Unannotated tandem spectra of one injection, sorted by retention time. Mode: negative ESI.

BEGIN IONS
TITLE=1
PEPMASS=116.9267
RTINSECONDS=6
116.929 100
END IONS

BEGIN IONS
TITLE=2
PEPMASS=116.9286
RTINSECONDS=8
100.926 39
116.929 100
END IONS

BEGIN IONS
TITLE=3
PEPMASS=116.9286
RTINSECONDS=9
116.929 100
END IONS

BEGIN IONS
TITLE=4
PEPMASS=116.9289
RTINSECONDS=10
100.926 100
116.929 90
END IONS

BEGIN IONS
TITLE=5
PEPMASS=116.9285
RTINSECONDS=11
100.927 52
116.928 100
END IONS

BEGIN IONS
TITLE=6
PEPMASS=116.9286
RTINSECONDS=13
116.929 100
END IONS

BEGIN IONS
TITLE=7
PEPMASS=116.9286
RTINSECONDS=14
100.926 61
116.928 100
END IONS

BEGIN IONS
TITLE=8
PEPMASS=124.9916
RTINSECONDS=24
106.981 59
124.991 100
END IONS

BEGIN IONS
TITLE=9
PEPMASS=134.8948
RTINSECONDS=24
134.895 100
END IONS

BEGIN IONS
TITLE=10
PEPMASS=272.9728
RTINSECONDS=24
124.992 100
146.056 11
END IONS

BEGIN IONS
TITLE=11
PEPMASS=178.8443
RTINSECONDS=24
178.845 100
END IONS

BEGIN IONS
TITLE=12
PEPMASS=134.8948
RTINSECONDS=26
134.896 100
END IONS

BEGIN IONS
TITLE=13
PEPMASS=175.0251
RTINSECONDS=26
158.844 100
END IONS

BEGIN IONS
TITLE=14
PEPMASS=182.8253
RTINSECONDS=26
100.926 6
124.008 14
124.992 100
126.986 5
180.825 12
180.842 20
182.826 31
END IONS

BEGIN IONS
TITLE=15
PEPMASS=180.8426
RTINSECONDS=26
100.924 14
124.009 15
180.841 100
END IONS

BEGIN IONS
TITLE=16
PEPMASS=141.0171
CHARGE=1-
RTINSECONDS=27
140.872 100
END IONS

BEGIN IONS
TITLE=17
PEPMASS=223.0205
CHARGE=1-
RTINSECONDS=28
127.005 32
141.017 100
166.021 52
END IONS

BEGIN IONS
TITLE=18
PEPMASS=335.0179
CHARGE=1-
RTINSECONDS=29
119.035 78
125.024 41
126.986 35
127.042 30
136.876 33
172.844 100
174.842 55
195.016 39
253.091 34
275.042 29
303.847 38
END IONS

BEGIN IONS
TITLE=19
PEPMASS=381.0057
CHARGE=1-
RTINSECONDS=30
124.992 7
126.905 100
END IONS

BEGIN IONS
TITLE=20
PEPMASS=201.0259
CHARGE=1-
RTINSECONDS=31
113.045 38
121.030 36
157.036 100
END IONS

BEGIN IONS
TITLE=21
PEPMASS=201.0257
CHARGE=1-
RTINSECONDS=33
113.049 34
157.036 100
END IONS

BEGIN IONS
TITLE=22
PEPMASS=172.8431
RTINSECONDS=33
128.877 16
128.894 100
172.845 24
END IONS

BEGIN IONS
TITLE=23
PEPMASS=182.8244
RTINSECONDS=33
124.008 16
124.992 100
182.824 65
END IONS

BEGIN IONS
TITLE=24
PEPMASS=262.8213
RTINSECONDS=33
126.905 100
218.830 39
220.830 7
END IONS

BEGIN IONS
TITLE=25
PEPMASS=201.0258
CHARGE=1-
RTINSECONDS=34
113.046 29
157.037 100
END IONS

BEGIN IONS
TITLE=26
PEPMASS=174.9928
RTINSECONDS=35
130.891 100
END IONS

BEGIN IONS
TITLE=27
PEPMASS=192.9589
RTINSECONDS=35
124.008 100
124.992 88
END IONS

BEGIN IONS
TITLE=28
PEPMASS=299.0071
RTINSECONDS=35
101.025 7
119.034 10
132.983 6
159.016 6
161.046 7
172.844 8
173.012 14
174.991 31
182.824 6
217.003 100
218.006 15
253.095 16
END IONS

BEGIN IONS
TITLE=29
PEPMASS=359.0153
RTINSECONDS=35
134.972 11
173.013 21
174.994 20
194.957 12
201.025 32
202.023 13
217.004 100
END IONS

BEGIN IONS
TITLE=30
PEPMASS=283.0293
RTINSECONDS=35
124.009 5
124.993 8
126.905 15
157.037 26
158.038 6
180.949 8
201.026 100
202.028 30
211.965 5
222.003 5
END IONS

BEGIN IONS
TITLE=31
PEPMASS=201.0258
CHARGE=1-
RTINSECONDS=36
113.046 53
114.047 37
117.006 27
157.037 100
158.037 34
201.026 17
END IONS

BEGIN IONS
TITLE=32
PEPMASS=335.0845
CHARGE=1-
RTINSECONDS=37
102.029 35
119.037 50
125.009 30
125.026 30
126.905 48
138.874 30
140.870 32
141.005 91
143.035 33
161.043 50
253.093 100
275.063 42
335.082 40
END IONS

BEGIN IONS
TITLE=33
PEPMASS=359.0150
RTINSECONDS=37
134.973 14
173.014 19
174.989 9
174.995 15
201.027 38
217.004 100
250.946 9
END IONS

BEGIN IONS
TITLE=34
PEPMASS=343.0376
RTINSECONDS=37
126.906 14
129.855 8
157.034 15
178.916 9
178.980 8
201.026 100
END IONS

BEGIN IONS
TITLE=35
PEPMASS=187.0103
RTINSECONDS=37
100.033 39
143.022 30
159.014 100
END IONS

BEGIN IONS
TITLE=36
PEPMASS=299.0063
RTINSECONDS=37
101.023 8
173.012 24
174.992 41
217.004 100
218.010 7
236.078 7
END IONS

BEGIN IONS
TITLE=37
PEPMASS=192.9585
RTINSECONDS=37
124.991 91
150.946 100
END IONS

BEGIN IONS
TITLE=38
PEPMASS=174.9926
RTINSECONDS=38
132.983 100
END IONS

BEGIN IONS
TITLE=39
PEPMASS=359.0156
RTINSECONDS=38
156.980 8
173.014 11
201.025 45
202.029 15
217.004 100
278.007 8
278.789 10
END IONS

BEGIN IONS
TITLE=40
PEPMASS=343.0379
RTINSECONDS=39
105.188 13
143.022 9
201.026 100
202.027 21
END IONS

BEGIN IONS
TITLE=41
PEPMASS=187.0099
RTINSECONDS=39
143.021 76
159.014 100
END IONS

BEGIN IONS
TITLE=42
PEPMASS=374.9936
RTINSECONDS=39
173.013 43
174.993 20
217.005 100
END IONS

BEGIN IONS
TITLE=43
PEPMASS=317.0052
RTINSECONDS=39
159.016 100
174.991 56
178.848 39
216.995 55
289.843 70
END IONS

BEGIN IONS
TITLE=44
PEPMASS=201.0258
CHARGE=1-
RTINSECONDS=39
113.046 51
157.036 100
158.039 13
201.025 17
END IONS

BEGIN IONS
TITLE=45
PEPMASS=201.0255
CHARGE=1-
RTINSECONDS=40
113.045 38
116.022 12
157.036 100
END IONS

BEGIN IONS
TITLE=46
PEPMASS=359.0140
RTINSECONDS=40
173.011 32
174.993 29
201.026 44
202.024 42
217.005 100
218.006 26
END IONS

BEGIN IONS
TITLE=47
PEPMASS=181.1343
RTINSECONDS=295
100.974 100
END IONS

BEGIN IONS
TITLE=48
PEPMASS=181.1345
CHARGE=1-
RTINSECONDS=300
100.972 100
END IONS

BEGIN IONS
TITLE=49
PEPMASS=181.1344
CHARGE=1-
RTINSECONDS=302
134.973 100
END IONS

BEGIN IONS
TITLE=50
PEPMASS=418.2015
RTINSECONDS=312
118.044 100
END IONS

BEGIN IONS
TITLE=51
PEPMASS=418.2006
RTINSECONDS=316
163.087 100
201.113 46
418.203 75
END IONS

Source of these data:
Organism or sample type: Asparagopsis taxiformis
Acquired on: Bruker timsTOF
Study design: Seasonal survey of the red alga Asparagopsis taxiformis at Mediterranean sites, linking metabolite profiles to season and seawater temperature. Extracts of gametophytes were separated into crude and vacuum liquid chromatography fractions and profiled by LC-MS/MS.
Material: gametophyte thalli
Sampling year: 2022
Time: Spring
This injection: temp: 18
Data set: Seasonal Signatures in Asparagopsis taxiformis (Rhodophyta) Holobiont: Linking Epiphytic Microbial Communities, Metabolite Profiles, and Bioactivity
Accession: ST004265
